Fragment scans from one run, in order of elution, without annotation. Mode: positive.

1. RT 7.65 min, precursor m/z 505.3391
95.0793(8571);131.0835(6981);153.0550(6827);181.1570(8410);202.0260(7461)
238.9895(10000);254.1412(9680);295.8892(7776);301.2076(7936);343.2319(9526)
399.2619(7936);422.7980(8571);437.2266(8731);439.4799(6981);459.2445(7936)
496.3417(8410);503.2455(8571);503.7589(9205)

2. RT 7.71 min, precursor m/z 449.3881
122.1006(4272);139.0773(4272);198.0579(3674);199.1290(4016);203.1304(3930)
210.0600(3844);217.0793(3844);226.9517(3674);227.2034(3674);303.0512(4185)
314.1205(3760);359.8585(4869);409.0138(4102);431.2599(5639);432.2595(5297)
446.2974(4527);447.2509(9400);447.2671(10000)

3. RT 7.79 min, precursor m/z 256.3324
121.1016(5105);125.0579(3740);152.1013(4317);160.1033(4604);166.1002(3740)
168.9357(3883);169.0831(3740);172.1004(3883);179.0660(3813);191.0007(4532)
211.1324(4172);213.1454(3597);217.1966(5897);220.1289(3667);225.1196(10000)
234.1261(9418);240.1289(3813);243.1304(8489)

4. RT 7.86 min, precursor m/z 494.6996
221.1287(6852);244.0760(8333);247.1330(8148);249.1442(7593);257.1312(7222)
270.3040(7778);288.1229(6667);288.9266(7593);334.9799(7037);349.1771(8519)
350.2190(7222);356.9123(6852);390.2319(7778);414.2531(7407);447.8281(10000)
451.2453(6667);474.2762(7593);490.9385(7222)

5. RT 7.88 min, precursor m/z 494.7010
173.0755(5658);174.0847(4870);189.0205(5133);200.9483(6578);226.9490(5528)
228.2122(6578);241.2032(5788);268.1627(7239);288.9247(10000);331.2181(5788)
350.8938(5528);363.8062(5263);412.8012(5395);418.2810(7239);424.8928(5263)
436.8688(5000);491.2310(5395);492.7574(7109)

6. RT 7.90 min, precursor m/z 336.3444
133.9857(832);150.1030(2070);152.1037(696);153.1066(696);154.1202(1045)
175.1154(1006);191.0722(1026);191.1025(1064);195.0937(600);224.1277(10000)
225.1306(2031);269.0464(967);283.1650(600)

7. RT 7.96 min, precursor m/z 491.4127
158.9648(4424);164.1416(4160);208.9942(4160);215.9666(4160);246.2321(5488)
256.0368(3982);288.9209(4248);293.1709(4336);299.1014(4070);305.1226(4602)
393.1702(3982);407.2008(4424);419.9102(3982);433.2620(3982);445.2848(3982)
448.0266(3982);449.2592(10000);489.2181(5928)

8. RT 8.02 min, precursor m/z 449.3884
133.9836(3125);158.9624(4374);179.0289(3936);266.9359(2812);275.8253(2562)
300.9422(2312);301.8853(2438);309.2240(3562);310.1239(2500);313.1799(2751)
360.1651(2562);360.8031(3875);363.2173(2626);371.2295(2936);404.8558(2500)
417.1711(2875);447.2492(10000);447.7914(2812)

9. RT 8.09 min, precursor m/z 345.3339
142.0804(4837);155.0974(4286);161.0967(5275);183.1117(4067);187.1047(3848)
228.1429(3848);241.1936(4067);275.2302(5056);277.1482(4177);283.1956(5823)
305.2405(3848);305.8770(4837);324.0973(5166);329.2472(3848);343.1897(10000)
343.2276(3848);343.3310(4615)

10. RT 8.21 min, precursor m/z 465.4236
121.0956(3358);173.0963(4198);215.1019(3358);226.9274(3817);266.1071(4273)
268.9614(3739);289.1035(3664);311.1283(6105);363.1117(4810);364.2091(3817)
365.2116(4273);372.1726(3970);377.2467(4120);446.2875(3511);447.2837(10000)
463.2061(3664);463.2650(5574);463.3050(6867)

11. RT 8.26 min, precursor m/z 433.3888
142.0805(1967);173.0126(2304);184.8878(2865);186.1399(2978);226.9516(10000)
251.1140(2078);288.9311(2754);294.9452(2248);331.2108(2078);343.9325(2191)
365.8698(2361);391.2983(1967);414.3306(2191);430.3779(1405);431.2544(3878)
431.3176(2024);431.3547(1911)

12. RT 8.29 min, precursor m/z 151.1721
80.0462(1216);92.1298(1490);105.0318(1216);106.0621(1490);107.0712(1398)
120.0792(2705);132.0029(1458);134.0939(6807);135.1017(10000);136.1084(1611)
139.0629(1276)

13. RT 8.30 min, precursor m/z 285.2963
109.0980(4042);127.1469(5000);132.9877(4363);135.1164(4363);137.0546(5637)
177.0927(10000);201.1836(4680);211.1366(5000);214.1949(4042);219.0917(3722)
220.9304(4148);225.2187(4148);234.0835(5426);242.9301(3828);247.2444(4574)
283.1022(5426);283.2328(3937);285.2994(5743)

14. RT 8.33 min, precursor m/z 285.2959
97.9685(8663);131.0947(7668);135.1143(6502);145.1206(7332);146.0978(8168)
149.1317(6166);157.1036(6001);159.1177(6166);184.8850(6001);187.1419(9164)
189.1708(7668);201.1641(6502);215.1077(6502);215.2011(7668);242.1340(7167)
283.2393(10000)

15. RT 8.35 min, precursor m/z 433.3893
108.0822(1672);116.0539(2073);158.9580(1964);219.8467(1454);226.9509(10000)
260.0625(1672);284.1651(1491);295.8754(1528);297.1705(1528);298.8674(1491)
309.8678(1564);349.9699(1454);373.2560(2073);375.1844(1745);399.1543(2581)
405.0995(1564);430.3264(1782);431.2561(3128)

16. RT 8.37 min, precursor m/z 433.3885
171.0839(2910);177.1117(2595);207.0915(2595);226.9469(6960);263.0876(2973)
287.2224(2468);294.9419(2721);353.2722(2468);357.1912(2468);360.8898(2532)
381.2018(2403);387.9091(2910);415.2615(4113);423.2564(3354);430.3933(2403)
431.1939(2403);431.2444(10000);433.3824(2468)

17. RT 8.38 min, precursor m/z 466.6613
164.0474(4079);186.0124(3672);214.2537(4182);226.9440(4795);229.0427(4385)
242.2780(4490);245.1500(3774);254.0111(4490);289.9231(3672);295.1812(4079)
354.7847(3672);365.2004(4079);378.2124(4795);401.1765(5611);401.9621(4590)
448.2936(4285);463.2609(3672);464.2782(10000)

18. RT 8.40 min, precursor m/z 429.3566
125.1336(2922);137.0565(5647);174.0689(2922);187.1103(3116);189.1544(3378)
213.0924(3700);215.0981(3441);226.9535(10000);229.1208(3116);233.1168(6428)
233.1684(3116);270.1558(3378);271.1458(3506);311.2950(3053);389.1836(3441)
391.2668(3700);409.2817(3572);410.2840(3053)

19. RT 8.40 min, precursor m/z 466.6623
142.0568(6965);174.0243(10000);226.9514(9822);242.2766(7322);266.0683(7143)
281.1476(7500);301.1628(8213);335.2316(7500);361.8049(7322);380.1378(7322)
380.2348(7143);398.9078(9643);447.2814(9109);449.2488(8570);451.1571(7322)
463.2184(8391);464.2545(8213);464.3067(7322)

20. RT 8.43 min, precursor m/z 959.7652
128.9460(475);211.9645(475);226.9502(444);265.9674(475);420.1911(496)
420.2197(547);421.2645(486);429.2386(640);430.3921(465);483.2886(527)
553.2529(10000);554.1140(547);554.2560(5083);555.1824(486);555.2617(1013)
630.7996(640);886.2650(506);957.5357(671)

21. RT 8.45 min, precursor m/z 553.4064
133.0636(2920);186.0882(2752);213.0755(2472);226.9483(3987);239.9191(2472)
282.9486(2416);283.9067(2752);299.0840(2528);357.2058(2640);395.0977(2640)
404.1907(2864);413.2820(2920);420.1796(3033);466.8912(2696);550.6266(3259)
551.2701(2864);551.3522(10000);551.6440(2640)

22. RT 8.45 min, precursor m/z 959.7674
158.9622(430);226.9512(280);303.1618(293);324.0973(312);429.2360(514)
430.2407(404);459.2355(293);553.2548(10000);553.3713(273);554.2572(4172)
555.2627(1087);572.5033(280);711.7475(280);768.4946(300);818.3427(306)
839.7465(300);900.7661(300);957.5177(319)

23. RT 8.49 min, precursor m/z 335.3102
128.9510(5570);131.0814(5856);135.0014(10000);143.0835(6570);149.0204(6143)
215.0995(6002);224.1370(5429);243.2072(5284);249.9529(5143);269.2233(5143)
270.8712(5143);297.0958(5143);303.1419(6570);314.2234(6002);333.1408(5429)
333.1793(4857);333.3356(7142)

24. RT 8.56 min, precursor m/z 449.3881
149.0904(3496);191.0995(3706);218.1680(2937);226.9581(3706);227.9475(3496)
243.9386(2937);259.1645(2868);311.1648(3916);314.8435(3147);331.1924(3357)
361.2068(3706);385.1702(3285);431.2519(4054);446.1732(3075);446.2801(3637)
446.3599(3216);446.7756(3916);447.2521(10000)

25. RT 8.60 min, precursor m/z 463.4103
199.0982(6668);242.2807(9074);251.0479(6851);330.9207(6668);344.2532(7223)
350.8560(7223);399.4003(7406);435.3805(7594);440.1181(7406);445.2129(6668)
460.8057(8149);461.1685(8703);461.2162(10000);461.2543(6480);461.2862(7594)

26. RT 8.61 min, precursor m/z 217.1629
98.9717(7321);125.9853(6430);133.9673(7502);144.0488(8394);176.0091(8040)
204.9922(7679);215.0923(7679);215.1271(10000)

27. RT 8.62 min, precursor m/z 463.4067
167.1070(6605);169.0469(8113);244.1789(8677);302.1858(7737);327.9489(7737)
351.8859(7169);373.2177(9248);379.1725(6605);393.1974(7549);419.8532(7737)
433.1420(8113);460.3134(9812);461.2695(10000)

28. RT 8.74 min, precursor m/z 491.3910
126.0255(9624);174.9495(6982);188.0396(8115);220.9308(7734);226.9529(8491)
242.2894(8301);253.1776(8301);273.0987(7168);330.1325(10000);362.9260(7734)
391.1605(8491);427.2156(7734);442.1789(8682);470.1733(7549);488.3941(7549)
488.8295(9810);489.2679(8301);489.3091(8115)

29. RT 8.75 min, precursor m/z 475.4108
135.0058(3395);155.1447(4057);201.0430(3960);336.9281(3583);339.9700(3773)
340.1021(3773);343.1251(4903);352.2035(4057);401.0890(4150);411.1173(4433)
415.2556(5470);415.3563(3395);416.2530(3867);431.2827(5187);458.8439(3867)
472.3704(3680);473.1512(3583);473.3365(10000)

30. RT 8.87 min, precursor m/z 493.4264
110.1043(737);133.0866(678);202.0342(678);226.9513(649);232.0758(752)
242.2819(1548);255.1283(693);270.3177(2389);275.0124(693);285.2184(10000)
286.2178(2315);287.2355(1076);292.9118(826);356.7922(693);360.7722(649)
427.0304(693);463.2738(1047);491.1267(664)

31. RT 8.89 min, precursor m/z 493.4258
144.0751(914);152.1037(996);154.0511(914);159.9948(1077);203.0680(1016)
225.0138(1179);231.0622(2236);243.2935(894);278.1364(1036);285.2174(10000)
286.2201(1727);288.9209(853);359.6698(955);421.3099(1036);448.2331(955)
475.2870(914);490.3178(1138);491.2737(1179)

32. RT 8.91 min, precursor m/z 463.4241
85.9941(6508);158.9673(6347);161.8832(5870);171.0604(7774);192.1133(6508)
215.2538(7141);241.9825(10000);242.2805(5397);242.9182(6824);243.9768(6980)
249.0691(6824);293.0514(6186);311.0143(7618);336.1722(6824);405.9370(8407)
444.2903(6508);461.1310(6030);461.2165(6347)

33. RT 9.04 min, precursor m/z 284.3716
130.1239(9258);149.1417(7222);153.1240(8330);186.1835(8887);189.0917(10000)
214.2130(9814);244.8823(6851);245.0723(7588);247.2388(7403);266.1335(9443)
268.3030(6480);273.2569(8145)

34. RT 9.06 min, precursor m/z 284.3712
93.0685(7378);102.0901(10000);115.0766(8197);123.1144(7707);137.1321(7378)
195.1734(8197);204.1389(7053);223.0778(8197);236.1195(5904);240.1603(7213)
247.1422(7872);247.2410(9676);265.8743(8362);282.2070(8197);282.2847(8362)

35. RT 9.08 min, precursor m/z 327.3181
158.9602(10000);173.0078(7709);249.1452(7914);263.8570(7709);284.2941(6873)
285.2947(7709);286.3126(6668);287.3209(7914);294.2766(8124);325.1652(7288)

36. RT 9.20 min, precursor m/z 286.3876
137.0596(5609);148.1252(4228);177.0535(3822);215.0554(3332);216.9240(3252)
219.0539(3985);220.9402(3495);222.9912(4311);226.0861(4391);232.8679(4554)
242.1560(3822);247.1386(3252);266.2600(3822);283.9137(4228);284.1786(3415)
284.2290(3902);284.2923(10000);284.7760(3252)

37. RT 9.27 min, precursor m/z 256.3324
46.9816(6964);151.0997(9644);185.0426(6608);196.9371(10000);214.9218(6427)
215.1610(7858);225.9012(6964);236.9397(6427);239.2564(4288);240.8857(7682)
254.1133(7145);254.1704(7682)

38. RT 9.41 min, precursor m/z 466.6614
137.1295(3547);169.1142(3636);175.9563(5183);226.9545(6366);227.2003(3911)
242.2842(6366);249.8957(4455);311.1266(3547);327.9706(5183);328.1436(5911)
386.1514(3455);431.8055(4547);438.2131(3819);442.9576(4092);449.2911(3547)
463.7746(10000);464.2833(6366);464.7786(4272)

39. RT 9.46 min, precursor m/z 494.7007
183.0797(6154);219.0953(4835);224.9418(4613);226.9550(9557);242.2784(8459)
263.1426(4504);265.1411(6154);270.3124(10000);288.9249(5493);289.7911(4286)
425.1295(4726);437.2415(4835);457.1360(4613);468.3248(6372);491.8968(8902)
492.4486(4395);492.5634(7143);492.5988(4944)

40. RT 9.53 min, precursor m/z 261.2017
62.9914(5556);119.9771(4745);131.0037(3838);161.1246(3737);184.0933(4444)
208.1408(5657);208.9569(4140);216.9650(3737);241.1105(3737);259.0782(10000)
259.1118(2727);259.1454(4947);259.2161(3737);259.2794(4947)

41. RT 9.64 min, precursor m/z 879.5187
114.0073(298);116.0548(321);158.9615(303);172.1140(1406);173.1171(344)
210.0773(298);226.9513(624);268.0230(438);286.0369(636);288.0323(321)
471.1046(10000);472.1069(2083);473.1021(5518);474.1033(1097);475.0995(1108)
556.8818(327);577.1170(374);877.5042(309)

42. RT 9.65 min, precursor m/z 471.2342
116.0512(4662);129.9836(1645);158.9620(2044);170.0986(1272);172.1143(10000)
173.1183(1272);200.9534(1346);226.9499(1571);265.9573(2244);268.0238(2917)
270.0227(1645);286.0308(1421);291.2318(1322);383.1732(1222);467.5296(2019)
468.5408(4340);469.2874(1596);469.5450(1596)

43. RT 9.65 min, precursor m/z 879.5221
128.1406(389);172.1132(1135);172.1419(320);173.1149(608);204.0898(345)
226.9502(677);268.0200(401);270.0227(401);286.0382(677);467.5298(320)
471.1034(10000);471.8810(332);472.1073(1837);473.0999(7476);474.1034(1078)
475.0963(520);494.5707(332);815.5169(313)

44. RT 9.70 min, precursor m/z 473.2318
115.0743(528);116.0520(585);172.1163(2454);173.1070(482);173.1279(768)
181.1544(528);200.9527(482);208.0717(470);226.9577(528);243.1138(654)
245.0629(493);255.0684(539);270.9742(504);308.8882(551);314.1243(539)
470.2829(814);470.5553(528);471.1041(10000)

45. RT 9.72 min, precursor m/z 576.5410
135.0058(5801);188.0946(5000);220.9339(4300);226.9502(3901);237.0556(4402)
288.9212(3800);303.9665(3800);306.8940(7600);440.2401(4699);442.8748(5399)
460.9775(3800);540.9020(4101);541.3510(3901);565.9055(4300);573.4090(5399)
573.9111(4300);574.2383(3901);574.4111(10000)

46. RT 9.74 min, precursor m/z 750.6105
123.9410(446);158.9637(740);200.9438(673);270.9193(404);325.0254(421)
367.8052(387);457.8418(404);521.2393(463);693.3510(580);695.3353(547)
709.2805(505);709.3784(10000);710.3837(4004);711.3790(6367);712.3820(2776)
713.3898(479);746.8492(395);747.4290(429)

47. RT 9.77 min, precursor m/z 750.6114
158.9678(284);165.0988(284);197.9791(256);215.1425(317);226.9502(490)
269.7056(289);301.0449(256);357.1979(306);448.8349(289);493.8750(278)
693.3426(323);709.3775(10000);709.4752(412);710.3806(4231);710.4766(328)
711.3768(5483);712.3842(1898);713.3862(278)

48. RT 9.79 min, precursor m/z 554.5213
177.1098(2999);233.1322(3126);412.2315(2999);417.7319(2813);472.3334(2999)
483.2588(2751);510.3004(2686);519.3433(3061);522.3176(3436);536.5007(3126)
543.8776(3126);550.0801(2875);551.1074(3126);551.3472(10000);551.6314(3126)
551.8224(5998);552.3566(5688);552.8971(2937)

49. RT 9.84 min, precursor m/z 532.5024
125.0180(4275);177.1031(3791);221.1351(3631);226.9499(7826);233.1291(3309)
285.2195(3387);289.8012(4437);336.7601(3953);358.7762(4196);425.3181(3387)
494.8180(3387);521.3773(3631);521.8687(10000);529.1154(4115);529.7976(4115)
529.8849(3953);530.3818(3227);532.4986(4921)

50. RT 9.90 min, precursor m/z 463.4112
191.0972(10000);242.2820(7661);256.9532(9153);277.2182(8725);349.1854(8298)
350.8941(9363);384.2231(8725);392.2716(7871);395.2170(8088);398.9203(9153)
416.8948(7661);417.3662(8508);420.0738(9363);421.4125(8725);461.2897(6169)

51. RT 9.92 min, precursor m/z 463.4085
107.9708(9526);141.1243(7342);157.9983(8123);158.9702(9061);166.0930(10000)
214.2454(7184);230.9503(6719);242.2846(7184);270.3142(7184);309.2770(6092)
373.2109(6561);386.2423(7342);393.2134(7965);423.2532(7031);423.4088(8904)
445.2482(6250);460.8032(6250);461.2732(6719)

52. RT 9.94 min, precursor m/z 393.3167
121.1024(6481);149.0252(5491);149.1369(4505);167.0378(5164);175.0814(4614)
329.2428(10000);364.0382(4944);391.1875(4724);391.2242(4395);391.2872(7467)
391.3187(4395)

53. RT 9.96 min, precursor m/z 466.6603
149.1370(6407);177.1093(5170);185.0180(7077);268.3065(4943);270.3135(6629)
327.9315(4833);329.2376(5170);331.3599(6294);382.1469(5170);397.2650(6294)
401.9346(6629);425.9958(4943);431.4011(4833);443.2335(6742);452.1813(4833)
463.7702(10000);464.1724(6294);464.2292(6969)

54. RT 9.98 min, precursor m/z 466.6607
135.0014(6299);140.0649(5753);242.2827(5068);243.2910(6299);265.9619(6163)
283.1704(7668);300.0595(6299);398.2375(6576);399.2944(4793);463.2595(4929)
463.3043(4109);463.7850(6027);464.2179(6299);464.2990(10000)

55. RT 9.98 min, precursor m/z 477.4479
135.0014(7105);153.0577(7541);154.0539(6379);173.1177(5508);188.1083(8992)
192.0696(7686);239.1561(5218);270.9728(10000);304.1162(5363);325.0662(5798)
365.1821(5073);366.1866(5508);367.0782(7250);399.2070(5218);435.2990(8847)
474.8371(8407);475.3083(7831)

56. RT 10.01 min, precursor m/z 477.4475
135.0036(5456);142.0570(6137);154.0587(6253);184.1610(4887);254.0526(10000)
258.2979(5910);290.2284(5000);329.2515(5910);347.1695(5456);396.1355(5456)
441.2764(6253);461.2941(5456);475.0904(6021);475.2314(5456);475.2834(5456)
475.3278(5567);475.4136(5683);475.7911(5113)

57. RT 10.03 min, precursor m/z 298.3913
90.9707(6053);184.8856(10000);228.2276(6840);229.1062(6976);239.2390(5790)
251.1496(5660);252.8694(5527);255.9050(5263);282.2769(4606);283.1669(9083)
296.2867(6580);296.3172(4606)

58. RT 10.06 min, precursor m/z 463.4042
147.1193(8042);150.0297(10000);186.8816(8042);197.1794(9802);226.9487(7646)
242.2950(8434);327.8947(7844);327.9343(7453);349.1996(6863);373.2174(7844)
382.4572(8042);393.2151(9019);459.0351(7255);463.4109(7453)

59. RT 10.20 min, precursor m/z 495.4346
137.0012(2207);156.1423(2488);166.0898(2067);184.8876(2348);226.9523(10000)
242.2794(2067);243.2870(3992);268.2536(2019);291.2115(2254);362.9205(4933)
409.1621(2396);414.2719(2536);415.2650(3193);454.7859(2536);455.1147(3241)
492.3239(3429);492.4299(2301);493.3443(2114)

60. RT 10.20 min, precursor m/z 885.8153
139.1123(206);410.4793(259);412.6672(214);413.2657(4023);414.2674(1519)
415.2691(432);430.9412(239);492.5441(313);494.3317(210);494.5639(4998)
495.2268(206);495.2976(10000);495.5649(2515);496.3007(3677);496.5648(597)
497.3030(807);513.3245(313);714.8400(235)

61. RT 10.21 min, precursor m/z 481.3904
119.0829(470);153.1163(420);203.0252(439);209.0371(470);240.9989(439)
293.1365(439);302.1390(519);393.2132(430);413.2643(10000);414.2652(3406)
415.2632(609);416.2656(430);431.2738(439);442.3097(470);472.3759(479)
474.3109(670);477.3362(470);478.3133(430)

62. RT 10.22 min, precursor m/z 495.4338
158.9613(1858);201.0259(2080);213.0378(1725);226.9494(10000);227.0863(2212)
242.1000(1813);270.3122(3319);271.3161(1903);294.9403(1858);362.9196(1637)
385.0220(1681);413.2700(2478);427.2073(1681);437.2387(1637);456.3151(1858)
457.1145(2256);479.2338(1813);493.5449(1770)

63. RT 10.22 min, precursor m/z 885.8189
226.9517(782);301.1409(710);302.1414(732);343.1505(423);413.2650(3394)
414.2700(1801);415.2694(430);430.9094(524);492.5631(445);494.5647(10000)
495.2975(8208);495.5664(3286);496.2992(4067);496.5720(1004);497.3058(581)
497.3141(1076);536.3272(473);711.4013(624)

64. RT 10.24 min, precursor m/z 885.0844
188.9908(497);189.0893(648);362.9305(508);391.3112(497);413.2665(4697)
430.9086(572);467.5329(475);474.9630(637);491.1697(475);492.5653(594)
493.5246(508);494.5662(10000);495.3006(1069);495.5695(4546);496.2982(821)
496.5656(691);881.5889(681);883.5455(842)

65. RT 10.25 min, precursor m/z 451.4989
149.1298(302);189.0127(274);201.0914(281);210.1124(639);268.1829(302)
279.9153(302);302.1520(323);308.7313(274);315.0283(365);391.2797(281)
406.8326(351);413.2094(330);413.2666(10000);414.2672(2135);414.3276(443)
431.2692(316);448.1752(351);449.2046(323)

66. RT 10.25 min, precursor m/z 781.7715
226.9500(792);263.9312(304);279.1606(280);280.1617(292);301.1419(1120)
302.1442(423);369.9430(327);381.9761(262);391.2824(7881);392.2855(1584)
393.2924(786);413.2639(10000);414.2693(2079);415.2710(334);433.3228(304)
434.2702(274);691.4904(298);778.5720(482)

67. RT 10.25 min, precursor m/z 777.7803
149.0181(418);158.9677(393);189.0182(516);210.9092(393);226.9512(549)
265.1124(393);279.1508(984);301.1402(1099);385.1950(615);391.2817(10000)
392.2856(975);407.2541(443);413.2639(8999);414.2677(2140);566.8820(402)
711.8029(402);773.4976(549);775.4364(484)

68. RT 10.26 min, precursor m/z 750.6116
226.9485(251);391.2770(341);413.2627(930);414.2689(420);693.3436(374)
694.3513(244);695.3470(201);709.3799(10000);710.3828(5293);711.3791(5308)
712.3805(1650);713.3884(316)

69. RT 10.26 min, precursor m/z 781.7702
189.0101(1007);301.1401(1055);302.1426(854);307.1211(379);325.7799(387)
343.6598(379);362.9325(652);391.2812(10000);392.2847(1394);393.2911(492)
413.2653(9780);414.2648(2529);415.2659(911);430.9078(556);447.0462(371)
447.2986(435);679.3774(451);778.5765(1136)

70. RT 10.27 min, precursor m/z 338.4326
109.8770(4510);111.1166(8531);125.0964(4219);135.0012(5392);137.1319(5000)
149.1295(4413);163.1440(4903);168.1402(4316);199.1853(4510);240.2247(4611)
254.2459(4316);260.1269(5392);282.2834(4806);296.3310(4510);297.3046(4709)
303.3027(7848);321.3133(10000);322.3168(4413)

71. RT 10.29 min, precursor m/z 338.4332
107.1037(1558);121.0977(2276);135.1165(2516);136.1176(1378);139.1076(1618)
142.1160(1648);153.1631(1348);156.1327(1438);184.1632(1528);198.1852(1318)
221.2294(1558);223.2066(2156);233.2624(1588);280.3072(1857);303.3021(3922)
304.3042(1737);321.3102(10000);323.3167(1438)

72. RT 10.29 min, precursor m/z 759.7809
158.9671(376);200.9552(423);216.9207(780);226.9445(1109);260.9453(489)
265.9642(376);279.1598(714);329.1712(376);371.4357(442);391.2791(10000)
392.2800(5469);447.2768(423);456.8037(423);456.8463(414);488.8819(423)
489.8459(442);692.8295(385);756.4640(395)

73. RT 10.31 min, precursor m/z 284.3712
98.0966(7275);124.0830(8547);158.9698(10000);202.8327(6548);219.0125(6729)
239.1524(7635);243.0980(7821);247.2417(7275);266.2763(4547);267.2885(5273)

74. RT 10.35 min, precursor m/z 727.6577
135.0010(4468);135.0773(4894);184.8959(4468);190.1189(5423);226.9505(10000)
232.9801(5956);257.0740(4894);299.0635(5850);301.0108(5532);303.8968(4894)
440.0601(5318);505.3228(4679);524.8354(5532);590.2640(4679);593.8129(7338)
666.7913(5318);711.5672(4679);724.5085(5744)

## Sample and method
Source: Cyanobacteria
MS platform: maXis
Preparation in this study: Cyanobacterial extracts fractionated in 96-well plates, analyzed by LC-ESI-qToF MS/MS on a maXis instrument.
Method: LC-ESI-qToF MS/MS, maXis
Dataset: Cyanobacteria
